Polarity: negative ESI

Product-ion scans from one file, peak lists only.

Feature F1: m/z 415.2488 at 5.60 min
MZ	Rel. Int.
415.249	100

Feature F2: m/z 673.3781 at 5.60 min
MZ	Rel. Int.
202.079	92
610.383	100

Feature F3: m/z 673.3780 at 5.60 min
MZ	Rel. Int.
341.219	9
610.383	29
673.376	100

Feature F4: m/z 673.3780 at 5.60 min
MZ	Rel. Int.
610.382	70
673.372	100

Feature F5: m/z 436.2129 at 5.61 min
MZ	Rel. Int.
436.213	100

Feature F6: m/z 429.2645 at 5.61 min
MZ	Rel. Int.
429.264	100

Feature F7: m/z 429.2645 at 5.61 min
MZ	Rel. Int.
385.275	8
429.265	100

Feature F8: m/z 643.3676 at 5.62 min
MZ	Rel. Int.
202.079	9
203.082	1
313.187	1
324.230	1
327.204	1
455.324	1
580.372	13
581.378	1
643.367	100

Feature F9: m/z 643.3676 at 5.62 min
MZ	Rel. Int.
202.079	4
327.204	4
580.372	16
643.368	100

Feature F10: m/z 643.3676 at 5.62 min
MZ	Rel. Int.
202.079	15
580.371	13
643.367	100

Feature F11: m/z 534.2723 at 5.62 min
MZ	Rel. Int.
523.254	9
534.272	100

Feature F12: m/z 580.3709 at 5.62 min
MZ	Rel. Int.
580.371	100

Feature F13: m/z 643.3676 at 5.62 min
MZ	Rel. Int.
202.079	50
327.205	33
580.372	100
643.373	40

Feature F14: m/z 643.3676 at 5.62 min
MZ	Rel. Int.
202.079	100
580.371	49

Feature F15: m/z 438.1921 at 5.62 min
MZ	Rel. Int.
438.192	100

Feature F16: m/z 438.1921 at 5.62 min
MZ	Rel. Int.
96.960	93
202.079	25
228.066	29
272.056	44
300.051	34
369.121	100
401.977	22
402.970	32
438.192	23

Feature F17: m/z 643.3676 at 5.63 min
MZ	Rel. Int.
534.272	11
535.276	3
580.371	6
616.348	8
617.352	3
618.346	2
626.377	30
627.380	11
628.383	2
643.368	100

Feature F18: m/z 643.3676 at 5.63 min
MZ	Rel. Int.
202.079	11
203.082	1
295.176	1
313.188	1
327.203	1
455.322	1
580.371	15
581.369	1
643.367	100

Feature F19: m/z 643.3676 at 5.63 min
MZ	Rel. Int.
71.486	5
202.079	8
580.371	19
643.367	100

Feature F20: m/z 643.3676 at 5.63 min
MZ	Rel. Int.
202.079	18
580.372	15
643.367	100

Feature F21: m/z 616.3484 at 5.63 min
MZ	Rel. Int.
580.372	100
616.350	95

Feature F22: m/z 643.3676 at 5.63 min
MZ	Rel. Int.
88.040	6
202.055	6
202.079	100
203.084	16
228.172	4
313.186	6
327.205	5
455.321	5
580.372	54
643.364	9

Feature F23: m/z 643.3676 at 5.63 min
MZ	Rel. Int.
172.992	69
580.373	100

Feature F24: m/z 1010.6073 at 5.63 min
MZ	Rel. Int.
1010.608	100

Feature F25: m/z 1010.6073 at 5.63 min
MZ	Rel. Int.
202.079	4
325.217	5
327.197	8
341.211	48
343.227	66
344.230	4
385.238	100
386.241	6
429.227	15
580.371	27

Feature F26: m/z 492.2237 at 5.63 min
MZ	Rel. Int.
61.988	100
202.079	10
423.169	7

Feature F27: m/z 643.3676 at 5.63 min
MZ	Rel. Int.
202.079	8
203.082	1
313.188	1
327.203	1
455.323	1
580.372	12
643.367	100

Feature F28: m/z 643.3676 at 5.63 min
MZ	Rel. Int.
202.079	8
327.203	3
580.371	14
643.367	100

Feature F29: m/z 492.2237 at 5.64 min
MZ	Rel. Int.
492.224	100

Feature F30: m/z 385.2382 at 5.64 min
MZ	Rel. Int.
385.238	100

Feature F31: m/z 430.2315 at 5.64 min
MZ	Rel. Int.
429.228	100
430.231	27

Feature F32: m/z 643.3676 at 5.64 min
MZ	Rel. Int.
88.040	1
202.079	9
203.082	1
313.187	1
327.204	1
455.323	1
580.372	15
643.367	100

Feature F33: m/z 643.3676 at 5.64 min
MZ	Rel. Int.
71.486	5
202.079	6
580.372	18
643.366	100

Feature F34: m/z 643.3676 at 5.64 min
MZ	Rel. Int.
202.079	14
580.373	13
643.368	100

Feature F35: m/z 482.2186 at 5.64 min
MZ	Rel. Int.
482.219	100

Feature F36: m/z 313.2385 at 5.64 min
MZ	Rel. Int.
202.079	19
313.239	100

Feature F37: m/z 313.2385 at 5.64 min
MZ	Rel. Int.
202.079	6
313.239	100

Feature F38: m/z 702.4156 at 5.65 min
MZ	Rel. Int.
98.007	71
124.010	24
125.018	82
141.013	19
169.008	100
202.079	14
228.081	17

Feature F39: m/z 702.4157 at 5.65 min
MZ	Rel. Int.
702.416	100

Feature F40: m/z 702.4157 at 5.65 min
MZ	Rel. Int.
98.007	15
125.018	49
141.013	14
169.008	100
202.079	8
228.081	32
579.326	17
597.337	48
638.405	9
656.386	21

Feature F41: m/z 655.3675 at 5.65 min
MZ	Rel. Int.
655.367	100

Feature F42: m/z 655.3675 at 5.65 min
MZ	Rel. Int.
592.372	16
655.367	100

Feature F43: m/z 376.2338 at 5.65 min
MZ	Rel. Int.
376.234	100

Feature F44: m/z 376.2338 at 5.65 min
MZ	Rel. Int.
61.988	100
202.079	23

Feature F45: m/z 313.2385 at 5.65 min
MZ	Rel. Int.
313.239	100

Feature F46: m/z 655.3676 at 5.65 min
MZ	Rel. Int.
654.997	42
655.368	100

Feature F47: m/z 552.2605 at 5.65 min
MZ	Rel. Int.
552.261	100

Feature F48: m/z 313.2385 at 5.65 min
MZ	Rel. Int.
202.079	6
313.239	100

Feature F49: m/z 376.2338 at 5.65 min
MZ	Rel. Int.
61.988	100
202.079	23

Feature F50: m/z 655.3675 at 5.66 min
MZ	Rel. Int.
654.997	32
655.368	100

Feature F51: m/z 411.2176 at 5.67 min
MZ	Rel. Int.
411.218	100

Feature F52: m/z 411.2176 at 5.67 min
MZ	Rel. Int.
379.191	100

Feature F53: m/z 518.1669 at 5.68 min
MZ	Rel. Int.
518.167	100

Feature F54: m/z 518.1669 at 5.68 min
MZ	Rel. Int.
61.988	100
202.079	8
472.206	5

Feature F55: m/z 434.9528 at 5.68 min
MZ	Rel. Int.
434.953	100

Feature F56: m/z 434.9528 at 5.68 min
MZ	Rel. Int.
79.957	11
96.960	100
202.079	34
291.046	21
327.023	18
363.000	39
398.976	88
434.952	62

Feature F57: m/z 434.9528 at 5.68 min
MZ	Rel. Int.
96.960	100
202.079	26
291.046	16
327.023	13
362.999	28
398.976	68
434.953	51

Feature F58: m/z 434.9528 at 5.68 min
MZ	Rel. Int.
96.960	100
202.079	26
291.047	17
362.999	38
398.976	76
434.952	49

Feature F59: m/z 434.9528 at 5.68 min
MZ	Rel. Int.
96.960	100
202.079	30
291.047	22
363.000	42
398.976	94
434.953	70

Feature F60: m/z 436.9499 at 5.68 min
MZ	Rel. Int.
79.957	9
96.960	100
190.051	35
202.079	30
291.047	13
362.999	12
364.997	23
398.977	15
400.974	64
436.950	49

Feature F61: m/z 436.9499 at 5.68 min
MZ	Rel. Int.
79.957	11
96.960	100
202.079	32
291.046	18
327.023	12
362.999	14
364.996	28
398.976	21
400.973	81
436.949	68

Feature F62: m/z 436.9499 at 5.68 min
MZ	Rel. Int.
96.960	100
202.079	25
364.997	14
400.974	41
436.950	37

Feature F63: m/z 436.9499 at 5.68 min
MZ	Rel. Int.
96.960	100
400.974	74

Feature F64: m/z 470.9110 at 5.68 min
MZ	Rel. Int.
468.914	49
470.911	100

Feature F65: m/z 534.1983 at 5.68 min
MZ	Rel. Int.
534.198	100

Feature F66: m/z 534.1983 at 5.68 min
MZ	Rel. Int.
61.988	100
179.119	2
202.079	5
361.223	2

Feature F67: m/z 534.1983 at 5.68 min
MZ	Rel. Int.
61.989	100
202.079	5
326.188	3
343.214	6
344.198	4
361.225	6

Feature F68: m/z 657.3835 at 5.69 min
MZ	Rel. Int.
594.387	23
657.382	100

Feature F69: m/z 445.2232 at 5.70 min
MZ	Rel. Int.
445.223	100

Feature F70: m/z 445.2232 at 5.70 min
MZ	Rel. Int.
117.019	11
202.079	17
301.217	16
313.217	14
417.228	15
445.220	100

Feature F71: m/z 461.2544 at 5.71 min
MZ	Rel. Int.
461.254	100

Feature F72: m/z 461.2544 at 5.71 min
MZ	Rel. Int.
415.249	100
461.256	45

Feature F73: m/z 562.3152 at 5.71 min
MZ	Rel. Int.
562.315	100

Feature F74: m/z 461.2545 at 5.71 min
MZ	Rel. Int.
415.249	100

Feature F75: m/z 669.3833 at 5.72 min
MZ	Rel. Int.
202.079	100
606.388	78

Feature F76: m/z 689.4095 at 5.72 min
MZ	Rel. Int.
202.079	84
203.083	13
228.172	15
484.278	100
626.413	37
689.408	27

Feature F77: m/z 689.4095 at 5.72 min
MZ	Rel. Int.
202.079	100
203.082	15
498.294	32
626.411	12

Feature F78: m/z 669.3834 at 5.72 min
MZ	Rel. Int.
202.079	8
606.387	12
669.383	100

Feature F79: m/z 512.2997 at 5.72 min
MZ	Rel. Int.
512.300	100

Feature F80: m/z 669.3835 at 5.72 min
MZ	Rel. Int.
606.387	13
669.382	100

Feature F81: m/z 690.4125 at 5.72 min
MZ	Rel. Int.
689.410	100
690.413	38

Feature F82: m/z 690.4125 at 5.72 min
MZ	Rel. Int.
202.079	4
484.277	3
485.281	6
627.416	8
690.413	100

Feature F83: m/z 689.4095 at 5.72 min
MZ	Rel. Int.
576.283	2
626.413	8
627.417	3
662.391	22
663.394	7
664.389	6
672.420	67
673.422	25
674.425	6
689.410	100

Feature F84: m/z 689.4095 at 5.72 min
MZ	Rel. Int.
202.079	18
498.293	6
626.413	7
689.409	100

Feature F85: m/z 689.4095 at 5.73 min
MZ	Rel. Int.
202.079	9
203.082	1
341.220	1
484.278	1
498.293	7
626.413	7
689.409	100

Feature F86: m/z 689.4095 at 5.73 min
MZ	Rel. Int.
202.079	21
626.414	100
689.410	37

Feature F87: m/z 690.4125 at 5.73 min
MZ	Rel. Int.
202.079	100
203.083	17
484.277	38
485.280	74
627.417	30
690.413	22

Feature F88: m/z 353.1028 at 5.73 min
MZ	Rel. Int.
353.103	100

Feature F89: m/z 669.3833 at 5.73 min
MZ	Rel. Int.
353.103	30
530.277	42
576.283	38
577.286	15
626.413	45
627.416	15
662.391	100
663.394	34
664.388	35
669.383	45

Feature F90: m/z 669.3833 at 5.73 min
MZ	Rel. Int.
202.079	9
341.219	5
606.387	11
669.383	100

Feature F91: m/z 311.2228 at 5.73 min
MZ	Rel. Int.
311.223	100

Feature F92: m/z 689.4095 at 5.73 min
MZ	Rel. Int.
76.602	5
484.278	10
626.413	12
689.409	100

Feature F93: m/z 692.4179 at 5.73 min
MZ	Rel. Int.
692.419	100

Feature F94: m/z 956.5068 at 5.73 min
MZ	Rel. Int.
176.036	8
462.168	5
464.184	10
596.278	5
622.258	6
640.268	16
818.368	62
819.370	8
887.439	19
956.509	100

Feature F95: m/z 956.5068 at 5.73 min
MZ	Rel. Int.
176.036	8
462.167	5
464.183	8
596.278	4
622.257	6
640.268	13
818.367	55
819.370	7
887.438	17
956.508	100

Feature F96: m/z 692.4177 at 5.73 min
MZ	Rel. Int.
689.410	100
690.413	36

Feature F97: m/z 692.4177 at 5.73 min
MZ	Rel. Int.
692.418	100

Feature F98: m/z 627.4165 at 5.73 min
MZ	Rel. Int.
626.413	100
627.417	38

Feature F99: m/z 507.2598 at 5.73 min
MZ	Rel. Int.
506.255	21
507.260	100

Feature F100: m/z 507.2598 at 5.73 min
MZ	Rel. Int.
202.079	38
461.255	100

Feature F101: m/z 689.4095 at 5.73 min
MZ	Rel. Int.
202.079	5
327.204	1
484.278	9
626.413	9
689.410	100

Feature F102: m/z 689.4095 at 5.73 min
MZ	Rel. Int.
202.079	28
203.082	4
498.292	7
626.411	8
689.409	100

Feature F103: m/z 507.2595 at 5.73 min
MZ	Rel. Int.
438.188	39
461.254	100
507.259	50

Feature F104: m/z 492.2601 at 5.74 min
MZ	Rel. Int.
492.260	100

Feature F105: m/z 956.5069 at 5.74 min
MZ	Rel. Int.
956.507	100

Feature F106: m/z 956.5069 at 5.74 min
MZ	Rel. Int.
176.036	7
462.167	5
464.183	9
596.278	5
622.257	6
640.267	15
818.367	50
819.369	6
887.438	18
956.508	100

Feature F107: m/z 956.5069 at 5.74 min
MZ	Rel. Int.
176.036	8
462.167	6
464.183	10
596.278	5
622.257	6
640.268	16
818.367	60
819.370	8
887.438	20
956.509	100

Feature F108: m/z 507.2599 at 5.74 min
MZ	Rel. Int.
461.255	100

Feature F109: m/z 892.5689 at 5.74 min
MZ	Rel. Int.
892.569	100

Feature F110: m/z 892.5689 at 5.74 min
MZ	Rel. Int.
96.960	64
265.148	100
266.151	3

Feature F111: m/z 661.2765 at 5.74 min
MZ	Rel. Int.
78.959	15
152.996	30
171.006	24
341.219	5
433.236	10
484.278	8
498.294	25
626.414	12
661.277	100

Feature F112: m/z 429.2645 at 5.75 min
MZ	Rel. Int.
429.265	100

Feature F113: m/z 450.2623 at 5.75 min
MZ	Rel. Int.
253.217	100
450.263	68

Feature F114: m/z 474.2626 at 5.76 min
MZ	Rel. Int.
474.263	100

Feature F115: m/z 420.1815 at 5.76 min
MZ	Rel. Int.
420.182	100

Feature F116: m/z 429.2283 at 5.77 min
MZ	Rel. Int.
429.263	100

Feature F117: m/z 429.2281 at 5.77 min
MZ	Rel. Int.
429.228	100

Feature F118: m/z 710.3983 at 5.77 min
MZ	Rel. Int.
112.986	4
115.004	100
202.079	5
